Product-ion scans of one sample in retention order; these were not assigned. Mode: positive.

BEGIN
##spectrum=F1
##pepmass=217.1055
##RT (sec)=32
> 217.106:999
> 200.992:69
> 200.142:93
> 192.999:69
> 188.923:79
> 188.112:87
> 185.086:75
> 185.063:81
> 181.977:120
> 180.904:91
> 176.990:90
> 170.975:119
> 170.914:76
> 170.168:78
> 169.085:81
> 169.058:87
> 152.903:82
> 151.937:78
> 146.017:84
> 136.931:69
> 132.959:91
> 132.094:75
> 125.073:75
> 121.084:76
> 113.967:90
> 99.944:81
> 99.024:69
> 85.014:73
END

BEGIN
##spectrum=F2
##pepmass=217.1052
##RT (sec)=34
> 217.104:999
> 204.988:61
> 192.972:78
> 188.922:57
> 187.127:82
> 186.081:62
> 185.085:76
> 183.084:57
> 180.912:74
> 180.872:57
> 176.002:65
> 174.988:64
> 169.060:106
> 166.093:61
> 161.966:60
> 152.968:57
> 145.020:66
> 144.955:73
> 141.064:133
> 132.956:86
> 132.100:69
> 131.063:58
> 113.971:66
> 108.072:74
> 101.927:80
> 99.024:84
> 95.049:72
> 91.052:76
END

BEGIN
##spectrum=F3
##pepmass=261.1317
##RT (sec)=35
> 261.131:999
> 245.925:34
> 242.861:31
> 236.998:27
> 234.919:33
> 216.879:27
> 213.925:30
> 205.931:30
> 194.909:29
> 188.925:34
> 186.936:30
> 180.907:30
> 178.071:51
> 177.067:55
> 176.062:27
> 171.928:31
> 169.909:27
> 164.055:32
> 152.905:40
> 148.911:28
> 148.064:66
> 144.955:26
> 139.085:27
> 136.923:35
> 136.060:126
> 135.056:30
> 122.063:33
> 108.043:29
END

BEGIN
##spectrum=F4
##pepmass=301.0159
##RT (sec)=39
> 276.999:19
> 224.056:18
> 223.057:135
> 222.063:20
> 221.059:522
> 220.045:19
> 219.041:85
> 216.895:29
> 206.030:42
> 205.036:21
> 204.032:132
> 198.968:22
> 194.052:26
> 188.100:20
> 187.093:73
> 186.090:999
> 185.082:465
> 184.073:29
> 170.071:19
> 169.064:79
> 168.055:46
> 160.086:32
> 146.069:22
> 129.111:20
> 109.071:21
> 108.068:234
> 107.060:159
> 106.998:18
END

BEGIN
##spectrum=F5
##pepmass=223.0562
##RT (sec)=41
> 223.052:181
> 221.061:176
> 201.931:107
> 198.932:109
> 197.116:107
> 190.910:111
> 188.099:116
> 187.092:156
> 186.090:999
> 185.083:885
> 170.072:265
> 169.099:125
> 169.056:141
> 168.033:111
> 165.078:187
> 165.057:125
> 162.121:129
> 160.082:183
> 159.081:325
> 137.965:120
> 125.097:145
> 121.079:127
> 113.975:109
> 111.947:109
> 109.069:196
> 108.067:872
> 107.062:355
> 98.985:107
END

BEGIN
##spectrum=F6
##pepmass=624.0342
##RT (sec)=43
> 624.031:32
> 622.029:999
> 558.016:52
> 541.006:19
> 540.006:152
> 477.990:58
> 475.994:42
> 457.984:14
> 455.988:33
> 415.972:24
> 413.976:29
> 393.970:50
> 373.966:15
> 353.951:11
> 351.959:13
> 331.953:34
> 291.939:14
> 290.929:11
> 289.944:11
> 269.937:15
END

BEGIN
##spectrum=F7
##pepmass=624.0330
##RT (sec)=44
> 624.035:27
> 622.029:999
> 558.018:55
> 541.005:17
> 540.006:140
> 477.989:69
> 475.992:36
> 457.980:14
> 455.987:42
> 415.970:28
> 413.976:23
> 395.966:11
> 393.971:41
> 391.974:10
> 353.954:12
> 351.961:16
> 331.955:18
> 311.949:11
> 289.943:15
> 125.990:10
END

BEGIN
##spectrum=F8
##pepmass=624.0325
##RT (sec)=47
> 624.032:29
> 622.029:999
> 559.020:11
> 558.013:47
> 541.008:28
> 540.006:133
> 478.983:15
> 477.990:50
> 475.993:39
> 457.980:11
> 455.987:31
> 415.972:25
> 413.977:23
> 395.967:11
> 393.970:43
> 351.960:13
> 331.955:19
> 309.951:14
> 290.927:14
> 289.944:14
> 269.939:15
END

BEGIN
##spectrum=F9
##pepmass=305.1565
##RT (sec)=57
> 305.156:999
> 266.912:113
> 245.060:149
> 244.055:117
> 231.041:252
> 223.055:107
> 211.071:136
> 207.944:101
> 206.054:99
> 206.032:123
> 202.949:99
> 188.036:124
> 187.090:98
> 187.055:165
> 186.090:189
> 185.081:209
> 179.048:99
> 162.020:485
> 144.010:147
> 143.121:106
> 142.031:157
> 140.014:109
> 136.057:141
> 132.073:99
> 116.017:178
> 103.062:99
> 74.898:103
> 49.904:99
END

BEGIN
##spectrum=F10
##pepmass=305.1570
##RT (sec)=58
> 305.157:999
> 242.195:65
> 231.044:66
> 226.897:78
> 223.054:117
> 221.049:66
> 219.016:68
> 206.027:128
> 205.196:69
> 201.154:64
> 198.133:63
> 186.088:210
> 185.083:191
> 185.039:89
> 184.005:60
> 162.022:215
> 159.982:66
> 150.122:67
> 142.034:95
> 132.078:67
> 131.992:59
> 130.089:80
> 130.048:172
> 129.066:61
> 116.017:166
> 108.088:67
> 107.059:92
> 91.063:67
END

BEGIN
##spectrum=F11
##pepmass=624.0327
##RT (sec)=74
> 624.032:19
> 622.029:999
> 559.020:12
> 558.016:44
> 541.007:22
> 540.005:132
> 477.988:60
> 475.993:43
> 457.983:12
> 455.988:24
> 415.972:27
> 413.975:21
> 393.971:40
> 351.959:14
> 331.952:25
> 289.944:13
END

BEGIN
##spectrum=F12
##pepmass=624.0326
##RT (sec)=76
> 624.032:22
> 622.029:999
> 558.015:55
> 541.010:17
> 540.006:127
> 477.990:57
> 475.993:33
> 457.982:11
> 455.986:30
> 415.970:24
> 413.977:24
> 393.971:34
> 373.963:10
> 351.960:18
> 331.955:22
> 289.943:13
> 269.936:14
END

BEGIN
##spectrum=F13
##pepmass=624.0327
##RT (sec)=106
> 624.030:24
> 622.029:999
> 559.018:11
> 558.015:43
> 541.010:15
> 540.005:127
> 477.988:59
> 475.992:26
> 455.987:29
> 415.971:23
> 413.977:22
> 393.969:41
> 351.961:13
> 331.953:17
END

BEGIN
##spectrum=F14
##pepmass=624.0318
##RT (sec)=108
> 624.032:29
> 622.029:999
> 558.016:46
> 541.005:23
> 540.005:151
> 477.989:63
> 475.994:33
> 457.977:13
> 455.987:36
> 415.973:24
> 413.976:26
> 393.971:37
> 373.963:10
> 351.961:19
> 331.953:18
> 289.942:12
END

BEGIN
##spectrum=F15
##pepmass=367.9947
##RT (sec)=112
> 323.121:181
> 322.128:231
> 321.121:999
> 295.111:113
> 282.904:128
> 278.092:180
> 277.095:485
> 263.919:113
> 259.084:133
> 251.080:346
> 233.070:470
> 232.058:113
> 220.054:168
> 207.057:344
> 203.063:115
> 189.043:596
> 181.038:109
> 164.032:109
> 163.026:259
> 158.972:117
> 149.154:122
> 148.066:115
> 145.018:283
> 137.974:118
> 137.058:215
> 136.060:120
> 122.895:124
> 54.962:131
END

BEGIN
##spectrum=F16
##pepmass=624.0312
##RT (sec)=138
> 624.035:34
> 622.029:999
> 558.014:41
> 541.007:19
> 540.005:142
> 477.989:55
> 475.993:37
> 457.982:16
> 455.985:33
> 415.970:23
> 413.976:25
> 393.970:41
> 373.963:12
> 351.960:19
> 331.953:30
> 291.939:10
> 289.943:12
> 269.935:11
END

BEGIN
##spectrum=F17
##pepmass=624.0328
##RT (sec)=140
> 624.032:28
> 622.029:999
> 558.014:52
> 541.008:17
> 540.005:141
> 477.989:55
> 475.992:44
> 457.981:12
> 455.987:31
> 415.973:26
> 413.976:19
> 393.971:31
> 351.959:17
> 331.953:20
> 290.930:11
> 289.943:13
> 269.937:11
> 125.993:12
END

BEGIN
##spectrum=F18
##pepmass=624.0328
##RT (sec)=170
> 624.034:27
> 622.029:999
> 558.015:51
> 541.008:23
> 540.006:154
> 477.988:58
> 475.993:36
> 457.984:12
> 455.985:34
> 415.972:31
> 413.978:28
> 393.970:36
> 351.960:21
> 331.953:19
> 311.950:13
> 291.938:12
> 289.943:18
> 287.949:14
> 269.936:13
END

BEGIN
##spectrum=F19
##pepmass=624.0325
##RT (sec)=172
> 624.035:23
> 622.029:999
> 558.015:47
> 541.008:19
> 540.005:143
> 477.989:66
> 475.992:35
> 457.980:12
> 455.987:29
> 415.969:22
> 413.976:21
> 393.971:39
> 351.961:12
> 331.952:20
> 289.943:19
> 287.949:11
> 269.936:11
END

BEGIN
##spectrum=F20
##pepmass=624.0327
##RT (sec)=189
> 624.033:26
> 622.029:999
> 559.025:11
> 558.016:53
> 541.005:31
> 540.006:137
> 477.988:54
> 475.995:36
> 457.981:14
> 455.988:29
> 415.972:28
> 413.975:23
> 393.971:34
> 353.954:11
> 351.960:22
> 331.955:19
> 290.927:10
> 289.942:11
> 287.947:13
END

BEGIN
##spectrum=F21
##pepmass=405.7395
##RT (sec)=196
> 340.211:127
> 339.201:193
> 337.204:151
> 319.195:180
> 311.205:228
> 292.695:140
> 282.874:165
> 266.120:127
> 246.179:374
> 242.184:149
> 238.122:209
> 227.105:154
> 226.117:816
> 214.155:180
> 212.083:122
> 209.089:181
> 200.100:136
> 199.109:493
> 198.126:528
> 169.068:181
> 156.083:305
> 155.080:999
> 147.115:170
> 130.102:173
> 129.103:509
> 127.086:196
> 126.053:124
> 109.103:125
END

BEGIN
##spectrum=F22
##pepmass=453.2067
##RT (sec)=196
> 453.208:999
> 409.175:175
> 355.159:99
> 350.801:115
> 330.891:92
> 323.228:224
> 313.165:97
> 294.052:100
> 289.347:95
> 278.154:113
> 268.955:112
> 266.198:106
> 241.957:87
> 241.095:90
> 231.048:120
> 230.100:89
> 226.128:218
> 225.003:102
> 217.092:122
> 203.162:99
> 197.130:97
> 191.129:112
> 181.131:99
> 173.996:97
> 169.129:113
> 155.109:96
> 152.055:152
> 150.063:107
END

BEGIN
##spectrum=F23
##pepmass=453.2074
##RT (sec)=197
> 453.208:999
> 451.194:83
> 422.256:65
> 391.190:69
> 381.904:64
> 355.759:68
> 341.236:81
> 317.188:72
> 313.200:68
> 308.144:64
> 306.823:65
> 297.988:71
> 287.187:76
> 286.184:64
> 283.139:68
> 279.046:65
> 240.142:88
> 212.138:69
> 212.063:71
> 200.094:64
> 192.892:64
> 175.191:85
> 173.084:66
> 162.070:73
> 136.072:72
> 131.002:77
> 129.101:84
> 102.052:77
END

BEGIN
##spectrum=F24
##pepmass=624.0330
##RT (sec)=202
> 624.031:23
> 622.029:999
> 558.015:52
> 541.008:21
> 540.005:138
> 477.988:57
> 475.995:35
> 457.983:13
> 455.988:34
> 415.971:30
> 413.977:31
> 393.971:41
> 351.959:15
> 331.955:20
> 311.947:14
> 289.945:23
> 287.946:11
END

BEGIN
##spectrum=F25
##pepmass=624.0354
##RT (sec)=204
> 624.032:29
> 622.030:999
> 558.016:58
> 541.011:19
> 540.006:156
> 478.984:10
> 477.988:72
> 475.993:40
> 457.984:17
> 455.986:39
> 415.972:33
> 413.977:29
> 393.971:45
> 373.963:14
> 351.960:14
> 331.952:26
> 289.942:22
END

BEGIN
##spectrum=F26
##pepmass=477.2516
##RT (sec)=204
> 423.977:561
> 404.859:537
> 359.661:570
> 359.234:520
> 320.122:512
> 315.212:512
> 307.172:512
> 274.157:528
> 269.130:561
> 268.982:528
> 227.110:570
> 222.096:553
> 218.138:595
> 214.982:503
> 214.088:553
> 213.130:503
> 208.030:503
> 195.012:503
> 177.128:528
> 175.119:801
> 174.004:537
> 172.105:561
> 163.086:561
> 147.078:528
> 138.051:545
> 136.072:619
> 133.089:999
> 120.077:537
END

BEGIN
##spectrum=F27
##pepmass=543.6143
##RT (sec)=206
> 498.229:362
> 497.225:906
> 471.326:353
> 436.179:223
> 383.192:265
> 365.150:229
> 355.206:248
> 355.163:261
> 314.139:345
> 303.117:349
> 286.151:252
> 284.124:856
> 246.180:383
> 227.156:210
> 226.155:791
> 213.087:999
> 199.108:242
> 187.073:290
> 174.056:248
> 173.055:261
> 147.112:309
> 145.060:263
> 143.079:240
> 130.105:254
> 129.102:467
> 127.052:326
> 110.072:267
> 104.052:286
END

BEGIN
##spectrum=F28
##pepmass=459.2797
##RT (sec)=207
> 427.689:75
> 397.204:85
> 368.987:86
> 359.000:78
> 357.850:80
> 342.975:73
> 337.107:73
> 285.989:84
> 281.125:72
> 227.107:84
> 221.135:80
> 215.140:195
> 212.104:81
> 200.071:82
> 177.112:445
> 176.123:73
> 171.114:78
> 166.026:99
> 141.106:78
> 136.059:71
> 134.092:186
> 133.086:999
> 129.101:134
> 122.072:86
> 122.022:74
> 121.082:77
> 120.082:72
> 99.054:72
END

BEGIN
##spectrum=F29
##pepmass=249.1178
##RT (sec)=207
> 249.117:187
> 233.071:378
> 225.070:94
> 207.060:287
> 205.090:188
> 189.044:157
> 183.084:115
> 181.046:95
> 163.027:194
> 161.066:535
> 153.990:100
> 151.983:100
> 148.057:123
> 146.022:113
> 145.017:999
> 143.001:178
> 140.062:123
> 139.049:238
> 126.045:115
> 122.101:128
> 120.964:107
> 118.980:109
> 115.990:107
> 115.961:144
> 115.052:101
> 113.035:97
> 105.074:106
> 100.989:328
END

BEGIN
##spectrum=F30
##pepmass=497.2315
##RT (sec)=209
> 497.232:999
> 490.208:68
> 475.155:68
> 454.259:64
> 441.818:72
> 386.209:70
> 378.234:65
> 370.244:63
> 364.650:64
> 335.703:72
> 327.141:67
> 304.228:61
> 251.082:73
> 227.096:63
> 225.098:68
> 216.097:69
> 208.124:65
> 202.041:62
> 200.150:68
> 195.148:65
> 195.088:67
> 187.135:65
> 158.009:64
> 155.082:63
> 153.110:69
> 136.068:125
> 127.126:72
> 120.082:77
END

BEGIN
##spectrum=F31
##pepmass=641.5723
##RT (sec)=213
> 611.347:185
> 593.767:106
> 593.336:150
> 498.263:124
> 387.194:107
> 370.172:134
> 359.000:110
> 325.154:117
> 316.204:110
> 315.201:473
> 297.192:232
> 269.124:227
> 256.164:184
> 230.149:113
> 228.104:152
> 227.102:352
> 226.117:418
> 224.107:112
> 216.134:598
> 216.097:108
> 199.107:548
> 198.126:225
> 195.118:121
> 172.108:108
> 155.082:267
> 130.103:116
> 129.102:999
> 115.085:158
END

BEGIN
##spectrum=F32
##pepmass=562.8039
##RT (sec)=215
> 536.250:127
> 443.214:134
> 393.216:208
> 375.202:192
> 351.210:143
> 335.029:143
> 322.143:169
> 318.141:286
> 283.127:154
> 266.185:140
> 265.119:210
> 240.139:132
> 237.122:215
> 231.144:138
> 230.151:213
> 202.126:194
> 199.108:134
> 192.101:259
> 182.087:137
> 172.076:124
> 169.135:204
> 159.093:183
> 157.107:205
> 157.021:119
> 155.081:393
> 136.076:999
> 129.103:619
> 120.068:253
END

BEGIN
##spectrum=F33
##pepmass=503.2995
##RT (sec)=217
> 501.217:197
> 477.306:154
> 449.264:145
> 443.247:222
> 400.872:137
> 396.225:135
> 334.149:156
> 327.199:195
> 286.180:152
> 284.126:183
> 282.131:135
> 268.891:168
> 249.100:147
> 244.138:141
> 188.072:135
> 187.142:149
> 186.117:193
> 185.167:201
> 177.110:524
> 169.093:210
> 167.045:135
> 164.124:135
> 152.058:168
> 146.060:133
> 139.070:168
> 133.084:999
> 129.099:322
> 120.080:139
END

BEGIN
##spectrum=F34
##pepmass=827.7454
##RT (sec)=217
> 619.302:83
> 585.242:58
> 543.263:64
> 386.168:61
> 373.167:65
> 372.179:52
> 355.158:118
> 344.122:62
> 313.182:79
> 274.097:63
> 258.146:70
> 258.104:62
> 245.131:72
> 244.127:208
> 240.132:283
> 226.116:416
> 217.079:142
> 216.132:111
> 215.138:51
> 213.084:139
> 211.143:67
> 209.088:60
> 187.142:60
> 187.070:68
> 185.090:89
> 183.147:99
> 130.105:64
> 129.101:999
END

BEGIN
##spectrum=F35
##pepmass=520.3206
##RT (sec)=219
> 504.291:62
> 503.296:103
> 415.242:40
> 406.992:30
> 371.214:30
> 358.980:50
> 327.191:28
> 326.685:28
> 319.175:28
> 311.145:30
> 309.182:82
> 307.001:42
> 297.220:29
> 283.172:39
> 265.155:85
> 255.115:29
> 234.153:30
> 221.132:106
> 177.108:436
> 175.091:73
> 159.088:38
> 141.110:31
> 135.092:41
> 134.083:43
> 133.083:999
> 131.064:50
> 129.103:30
> 120.081:28
END

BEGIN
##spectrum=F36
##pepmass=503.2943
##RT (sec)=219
> 429.692:74
> 373.855:65
> 325.145:84
> 323.956:62
> 309.178:64
> 301.033:63
> 284.996:104
> 266.159:61
> 253.887:72
> 244.124:61
> 231.145:71
> 226.108:67
> 221.132:123
> 212.131:69
> 208.108:70
> 201.083:106
> 185.089:118
> 177.108:230
> 175.097:148
> 157.102:105
> 156.006:61
> 145.052:61
> 136.078:75
> 134.085:177
> 133.083:999
> 131.069:62
> 117.092:63
> 72.052:71
END

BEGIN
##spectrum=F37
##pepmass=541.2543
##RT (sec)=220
> 541.254:999
> 529.312:134
> 516.304:132
> 500.266:169
> 488.277:138
> 479.237:134
> 458.194:140
> 442.737:166
> 430.163:142
> 428.215:136
> 358.990:152
> 302.172:136
> 284.142:152
> 237.085:150
> 232.049:132
> 230.133:132
> 227.100:227
> 213.110:134
> 209.101:156
> 200.111:146
> 199.110:225
> 195.143:150
> 181.105:142
> 167.079:138
> 156.015:152
> 129.103:569
> 129.064:165
> 120.078:246
END

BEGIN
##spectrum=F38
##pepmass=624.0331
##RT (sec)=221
> 624.032:23
> 622.029:999
> 558.016:53
> 541.005:25
> 540.006:146
> 477.989:63
> 475.993:38
> 455.987:32
> 415.971:26
> 413.976:30
> 393.970:43
> 353.955:10
> 351.961:20
> 331.954:17
> 290.925:10
> 289.941:17
> 129.102:22
END

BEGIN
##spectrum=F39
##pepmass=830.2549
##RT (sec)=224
> 685.359:44
> 619.302:55
> 544.210:47
> 424.217:63
> 368.189:45
> 355.159:52
> 344.129:46
> 337.153:54
> 313.187:104
> 309.164:60
> 258.143:48
> 258.110:60
> 244.130:147
> 240.135:126
> 227.061:43
> 226.119:180
> 217.080:63
> 216.133:95
> 213.089:126
> 209.096:54
> 195.114:59
> 187.071:48
> 185.092:53
> 183.149:113
> 167.081:43
> 130.108:95
> 129.102:999
> 102.055:79
END

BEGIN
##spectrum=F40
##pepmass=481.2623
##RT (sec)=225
> 481.262:999
> 462.258:93
> 435.316:102
> 429.364:104
> 397.199:96
> 396.171:79
> 367.983:77
> 364.173:85
> 359.238:86
> 355.156:83
> 354.186:78
> 311.963:74
> 308.172:80
> 277.153:82
> 274.127:75
> 270.138:94
> 240.189:110
> 227.092:79
> 194.130:96
> 186.125:99
> 183.149:78
> 157.101:77
> 155.116:162
> 139.085:96
> 136.057:73
> 129.102:231
> 120.079:112
> 113.075:78
END

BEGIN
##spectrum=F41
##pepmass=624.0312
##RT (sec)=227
> 624.032:23
> 622.030:999
> 558.015:48
> 541.007:18
> 540.006:144
> 477.989:52
> 475.993:36
> 455.988:32
> 415.971:26
> 413.976:20
> 393.970:33
> 351.960:10
> 331.953:14
> 291.938:13
> 289.943:13
> 129.103:14
END

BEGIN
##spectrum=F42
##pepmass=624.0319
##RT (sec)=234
> 624.032:26
> 622.029:999
> 559.018:11
> 558.015:41
> 541.007:22
> 540.005:155
> 477.988:61
> 475.994:45
> 457.982:16
> 455.986:29
> 415.971:24
> 413.976:22
> 393.972:38
> 391.976:13
> 352.946:11
> 351.960:18
> 331.953:21
> 291.938:10
> 289.945:14
> 269.936:12
END

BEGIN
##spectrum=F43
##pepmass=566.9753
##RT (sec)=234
> 563.280:333
> 483.215:301
> 454.205:293
> 401.165:433
> 390.226:313
> 366.125:289
> 311.205:297
> 242.121:349
> 232.150:530
> 231.149:385
> 230.154:530
> 227.105:955
> 226.114:614
> 217.083:293
> 210.099:305
> 210.036:293
> 204.099:285
> 199.108:782
> 183.148:293
> 178.059:289
> 169.137:309
> 155.081:654
> 129.103:999
> 126.093:301
> 119.062:365
> 111.055:329
> 110.074:790
> 98.051:309
END

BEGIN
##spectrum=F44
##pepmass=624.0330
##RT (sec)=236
> 624.031:29
> 622.030:999
> 558.015:52
> 541.006:16
> 540.005:144
> 477.989:59
> 475.993:42
> 457.984:14
> 455.986:30
> 415.971:27
> 413.975:26
> 393.971:41
> 351.963:14
> 331.953:21
> 311.949:11
> 289.943:12
> 269.937:10
END

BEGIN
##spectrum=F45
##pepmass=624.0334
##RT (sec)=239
> 624.033:27
> 622.029:999
> 558.014:51
> 541.007:23
> 540.005:138
> 477.989:61
> 475.993:34
> 457.983:13
> 455.986:29
> 415.971:30
> 413.976:28
> 393.971:41
> 353.955:12
> 351.961:18
> 331.954:22
> 291.940:10
> 289.944:14
END

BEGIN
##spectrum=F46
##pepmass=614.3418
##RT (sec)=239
> 614.343:999
> 612.831:199
> 609.229:210
> 578.369:204
> 558.056:196
> 548.830:219
> 516.071:246
> 511.673:210
> 496.234:210
> 483.253:225
> 405.707:196
> 388.701:225
> 386.361:199
> 386.158:196
> 376.698:219
> 358.193:231
> 292.133:231
> 285.183:196
> 270.148:255
> 229.121:199
> 219.150:276
> 197.129:323
> 192.095:201
> 184.061:201
> 136.036:210
> 129.102:335
> 127.090:204
> 102.058:281
END

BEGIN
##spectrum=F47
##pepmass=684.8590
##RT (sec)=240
> 684.863:367
> 677.405:294
> 677.397:328
> 622.031:679
> 612.329:310
> 566.367:819
> 548.360:505
> 498.786:307
> 469.316:359
> 431.195:409
> 430.194:588
> 374.170:468
> 340.202:263
> 339.202:270
> 337.149:281
> 323.173:278
> 311.208:606
> 245.130:697
> 227.104:583
> 226.118:611
> 217.133:578
> 204.098:265
> 199.109:999
> 186.087:559
> 169.132:299
> 129.102:354
> 120.082:549
> 110.069:388
END

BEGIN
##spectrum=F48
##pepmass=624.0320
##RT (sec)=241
> 624.031:26
> 622.029:999
> 558.015:53
> 541.007:13
> 540.005:136
> 477.989:57
> 475.992:35
> 457.984:10
> 455.986:28
> 415.971:20
> 413.976:21
> 393.970:33
> 351.961:14
> 331.953:22
> 289.941:17
> 269.938:11
END

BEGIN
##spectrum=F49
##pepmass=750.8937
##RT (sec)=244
> 740.392:219
> 688.410:244
> 658.348:226
> 646.351:258
> 601.315:269
> 492.281:786
> 474.262:224
> 438.239:246
> 393.213:272
> 378.697:209
> 378.200:376
> 370.699:222
> 329.214:251
> 323.172:276
> 286.144:311
> 265.113:369
> 250.116:270
> 240.136:272
> 237.128:304
> 230.149:257
> 227.102:304
> 224.142:224
> 222.127:197
> 169.133:213
> 136.074:272
> 130.107:237
> 130.084:213
> 129.103:999
END

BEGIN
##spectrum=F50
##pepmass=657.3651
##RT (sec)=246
> 657.364:999
> 646.339:207
> 645.743:184
> 602.024:177
> 521.785:177
> 517.205:172
> 467.215:225
> 455.234:174
> 434.158:193
> 413.230:195
> 408.181:172
> 356.190:167
> 272.123:200
> 269.764:163
> 230.061:165
> 215.145:174
> 215.084:209
> 201.126:186
> 199.105:290
> 182.091:165
> 171.077:230
> 169.136:170
> 167.078:232
> 160.127:163
> 157.058:218
> 132.087:197
> 129.102:258
> 120.088:184
END

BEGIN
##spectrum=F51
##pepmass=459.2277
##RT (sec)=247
> 427.208:111
> 382.143:116
> 364.124:116
> 338.160:125
> 285.138:137
> 283.142:147
> 257.136:197
> 253.092:272
> 245.078:113
> 237.123:341
> 235.116:118
> 225.097:183
> 201.122:117
> 195.087:134
> 192.101:204
> 166.088:158
> 166.061:203
> 162.057:135
> 158.096:118
> 153.063:114
> 136.075:999
> 130.085:203
> 129.101:135
> 121.081:122
> 120.080:380
> 119.051:120
> 110.071:802
> 103.051:125
END

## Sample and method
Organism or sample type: Homo sapiens
Instrument: maXis
Study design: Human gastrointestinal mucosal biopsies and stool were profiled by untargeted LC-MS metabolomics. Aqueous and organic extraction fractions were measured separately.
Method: aqueous extract, maXis
Material: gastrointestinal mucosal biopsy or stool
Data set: Human dataset
Accession: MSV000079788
